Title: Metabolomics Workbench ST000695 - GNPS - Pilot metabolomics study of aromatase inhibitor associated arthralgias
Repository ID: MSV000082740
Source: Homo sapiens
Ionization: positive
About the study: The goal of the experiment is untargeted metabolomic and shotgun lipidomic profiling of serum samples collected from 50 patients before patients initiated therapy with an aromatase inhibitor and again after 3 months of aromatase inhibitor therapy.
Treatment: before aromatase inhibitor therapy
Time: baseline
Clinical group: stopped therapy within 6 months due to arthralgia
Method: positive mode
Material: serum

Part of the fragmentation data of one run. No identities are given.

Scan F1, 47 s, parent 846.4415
> 33 %: 415.211
8–33 %: 119.086; 432.238; 846.443
≤ 8 %: 281.138

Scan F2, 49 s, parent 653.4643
> 33 %: 653.462
8–33 %: 437.194
≤ 8 %: 59.051; 89.059; 101.096; 103.074; 115.111; 133.085; 145.121; 147.101; 159.137; 175.136; 177.109; 189.145; 191.126; 195.036; 203.165; 219.164; 235.155; 238.086; 239.093; 291.219; 307.724; 323.207; 514.362; 556.441; 644.953; 651.362

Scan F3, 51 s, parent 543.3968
> 33 %: 437.200; 487.110; 543.397
8–33 %: 129.101; 526.360; 534.878
≤ 8 %: 59.050; 195.034; 421.318

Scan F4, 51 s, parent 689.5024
> 33 %: 274.273; 275.276; 437.198; 453.157
8–33 %: 89.065; 133.090; 159.140; 177.106; 191.132; 195.030; 212.236; 415.186; 415.212; 439.195; 453.174; 672.466; 680.951
≤ 8 %: 213.240; 437.213

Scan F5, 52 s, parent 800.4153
> 33 %: 369.182; 415.211
8–33 %: 119.085; 313.119; 386.209; 432.237; 800.411
≤ 8 %: 281.140

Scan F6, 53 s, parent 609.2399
> 33 %: 195.036
8–33 %: 609.240
≤ 8 %: 116.968

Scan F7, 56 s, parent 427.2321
> 33 %: 59.063; 427.237
≤ 8 %: 119.086; 283.172; 284.176; 324.323; 391.323; 410.270; 410.312; 410.327

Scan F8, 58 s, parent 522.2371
> 33 %: 393.087; 449.150
8–33 %: 337.025; 522.240
≤ 8 %: 260.994; 505.215

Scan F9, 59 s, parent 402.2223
> 33 %: 133.065; 251.128
8–33 %: 385.201
≤ 8 %: 402.225

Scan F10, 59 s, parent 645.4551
> 33 %: 230.247; 645.463
8–33 %: 231.252
≤ 8 %: 133.089; 159.138; 177.112; 191.125; 451.208; 453.168; 460.279; 495.203; 636.957

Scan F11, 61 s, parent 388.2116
> 33 %: 315.134; 371.200
8–33 %: 163.070; 175.015; 185.133; 203.143; 231.078; 371.316
≤ 8 %: 106.071; 129.054; 133.064; 134.077; 221.151; 259.069

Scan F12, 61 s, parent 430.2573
> 33 %: 133.066; 251.128; 430.260
8–33 %: 279.124; 367.188; 385.199; 413.201
≤ 8 %: 119.087; 395.184

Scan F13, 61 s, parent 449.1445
> 33 %: 337.029; 393.087; 449.149
8–33 %: 159.138; 260.995; 440.325
≤ 8 %: 103.078; 175.022

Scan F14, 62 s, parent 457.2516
> 33 %: 457.252
8–33 %: 59.063; 161.132; 337.207
≤ 8 %: 71.091; 113.140; 119.086; 133.097; 157.143; 180.981; 230.254; 311.115; 355.219; 397.228; 422.337; 440.270

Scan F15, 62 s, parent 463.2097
> 33 %: 59.063; 381.114; 422.177; 422.196
8–33 %: 239.198; 342.004; 365.152

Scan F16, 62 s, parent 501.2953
> 33 %: 501.292
8–33 %: 59.064; 119.085; 484.361
≤ 8 %: 374.974; 415.216; 441.127; 445.147

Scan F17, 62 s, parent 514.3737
> 33 %: 100.112; 119.088; 415.210; 514.377
8–33 %: 83.088; 135.080; 156.137; 177.114; 413.197; 456.272; 479.365; 497.247; 497.372; 505.855; 505.868
≤ 8 %: 89.064; 103.081; 118.089; 230.244; 320.271; 461.370

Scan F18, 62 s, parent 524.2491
> 33 %: 395.105; 451.164
8–33 %: 331.134; 387.195; 507.222
≤ 8 %: 377.086

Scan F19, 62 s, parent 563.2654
> 33 %: 563.271
8–33 %: 59.063; 195.036
≤ 8 %: 116.971; 145.120; 313.121

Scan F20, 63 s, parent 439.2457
> 33 %: 119.087; 261.114
8–33 %: 133.066; 263.150; 274.975; 403.339

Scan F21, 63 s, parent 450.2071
> 33 %: 119.085; 433.177
8–33 %: 349.097; 415.299
≤ 8 %: 135.085; 338.024; 394.093; 397.303; 405.168

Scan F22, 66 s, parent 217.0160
> 33 %: 155.070; 173.084; 217.016
8–33 %: 55.056; 83.051; 98.976; 111.042; 175.986; 199.106
≤ 8 %: 89.060; 101.058; 111.050; 115.964

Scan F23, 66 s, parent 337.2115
> 33 %: 337.214
8–33 %: 59.062; 133.065; 159.116; 216.947; 279.093
≤ 8 %: 98.976; 105.069; 187.108; 214.956

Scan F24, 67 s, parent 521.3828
> 33 %: 504.242; 512.871; 521.382
8–33 %: 191.123; 504.218; 512.892
≤ 8 %: 89.064; 133.087; 195.044; 378.100; 448.158; 504.346

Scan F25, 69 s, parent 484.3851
> 33 %: 467.364; 484.388
8–33 %: 273.241; 327.200; 389.340; 403.355; 413.345; 431.351; 449.363; 467.326
≤ 8 %: 88.078; 89.061; 101.060; 133.086; 159.066; 165.123; 177.104; 185.193; 203.179; 277.215; 279.234; 289.263; 291.248; 321.312; 421.365; 423.323

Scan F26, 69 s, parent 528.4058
> 33 %: 528.406
8–33 %: 371.233; 511.369; 511.393
≤ 8 %: 89.059; 133.086; 141.170; 177.116; 221.133; 229.213; 249.170; 273.239; 283.173; 286.260; 371.208; 393.378; 457.354; 475.372; 493.378; 519.880

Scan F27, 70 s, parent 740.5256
> 33 %: 358.216; 740.530
8–33 %: 344.203
≤ 8 %: 203.165; 327.083; 344.298; 643.508; 732.014

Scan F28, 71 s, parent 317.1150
> 33 %: 256.960; 282.251; 300.260; 317.115
8–33 %: 110.108; 196.950; 257.040; 264.241
≤ 8 %: 55.057; 67.056; 81.068; 83.088; 109.103; 122.106; 152.152; 156.147; 180.191; 281.251

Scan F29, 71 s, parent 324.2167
> 33 %: 149.024; 279.093; 279.156; 324.221
8–33 %: 59.054; 115.073; 201.048; 205.080
≤ 8 %: 57.074; 87.045; 205.097; 279.106; 279.180; 307.207

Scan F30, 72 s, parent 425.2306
> 33 %: 159.115; 187.112; 291.152; 408.149
8–33 %: 133.066; 133.090; 169.111; 364.986; 407.269; 425.225
≤ 8 %: 119.082; 128.061; 169.096; 275.175; 352.103; 408.331

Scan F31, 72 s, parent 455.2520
> 33 %: 59.062; 455.252

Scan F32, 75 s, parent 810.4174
> 33 %: 397.202
8–33 %: 616.177
≤ 8 %: 263.127; 810.425

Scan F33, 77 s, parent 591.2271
> 33 %: 195.035
8–33 %: 116.967; 532.255
≤ 8 %: 59.063; 531.249

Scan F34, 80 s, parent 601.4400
> 33 %: 601.444
≤ 8 %: 59.051; 59.054; 89.058; 89.080; 115.112; 147.103; 173.155; 191.129; 203.165; 219.161; 233.169; 481.155; 543.326; 592.910; 592.931

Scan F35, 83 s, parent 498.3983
> 33 %: 327.200; 481.366; 498.396
8–33 %: 89.060; 133.086
≤ 8 %: 177.109; 417.371

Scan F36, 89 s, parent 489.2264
> 33 %: 59.063; 489.229
≤ 8 %: 105.069; 116.968; 119.085; 133.068; 195.035; 249.110; 250.114; 310.163; 321.240; 325.218; 392.335; 392.362; 416.222; 472.280

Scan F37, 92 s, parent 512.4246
> 33 %: 327.202; 459.382; 477.394; 495.404
8–33 %: 133.086; 283.189; 317.188; 318.182; 367.353; 417.376; 431.391; 441.390; 495.311
≤ 8 %: 101.060; 177.110; 232.982; 317.251; 327.295; 395.358; 431.364; 441.366; 467.242

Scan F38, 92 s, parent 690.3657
> 33 %: 184.074; 496.339
8–33 %: 505.308; 690.368
≤ 8 %: 504.308

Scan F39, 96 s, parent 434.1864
> 33 %: 134.037; 434.190
8–33 %: 417.229
≤ 8 %: 99.076; 417.211

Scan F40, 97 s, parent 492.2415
> 33 %: 59.061; 363.172; 419.228; 475.298; 492.247
8–33 %: 251.040; 307.110; 419.247
≤ 8 %: 133.085

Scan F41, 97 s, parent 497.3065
> 33 %: 184.074; 479.333
8–33 %: 104.108; 185.077
≤ 8 %: 86.098; 105.111; 125.000; 314.276

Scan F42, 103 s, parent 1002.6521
> 33 %: 991.673; 1002.661
8–33 %: 496.341; 518.321
≤ 8 %: 459.246; 510.360; 534.289; 748.278

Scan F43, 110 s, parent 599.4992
> 33 %: 372.232; 599.492
8–33 %: 59.063; 237.084
≤ 8 %: 195.037; 496.339; 499.093; 526.199; 582.242; 582.251

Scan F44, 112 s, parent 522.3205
> 33 %: 184.074; 504.345
8–33 %: 104.108
≤ 8 %: 86.098; 125.000; 339.290

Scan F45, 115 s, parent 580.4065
> 33 %: 522.356
8–33 %: 184.073; 580.408
≤ 8 %: 504.344

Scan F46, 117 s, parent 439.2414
> 33 %: 319.196
8–33 %: 337.206; 379.218

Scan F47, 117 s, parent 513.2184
> 33 %: 457.153; 513.219
8–33 %: 195.037
≤ 8 %: 319.200; 496.402; 496.430

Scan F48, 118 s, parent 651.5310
> 33 %: 651.524
8–33 %: 59.062; 373.234
≤ 8 %: 116.971; 133.090; 184.094; 195.036; 237.079; 372.222; 372.245; 373.255; 412.109; 504.343; 578.251; 595.218; 633.419; 634.347; 634.372; 634.398

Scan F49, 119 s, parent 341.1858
> 33 %: 341.191
8–33 %: 152.069; 174.988; 198.983; 229.040; 247.055
≤ 8 %: 65.042; 91.049; 115.057; 143.002; 157.014; 160.998; 174.993; 189.005; 197.046; 203.013; 228.092

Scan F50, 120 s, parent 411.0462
> 33 %: 217.017
8–33 %: 149.025; 195.036; 411.051

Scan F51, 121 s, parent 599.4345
> 33 %: 319.194; 599.437
8–33 %: 337.205; 526.289
≤ 8 %: 372.232; 470.227
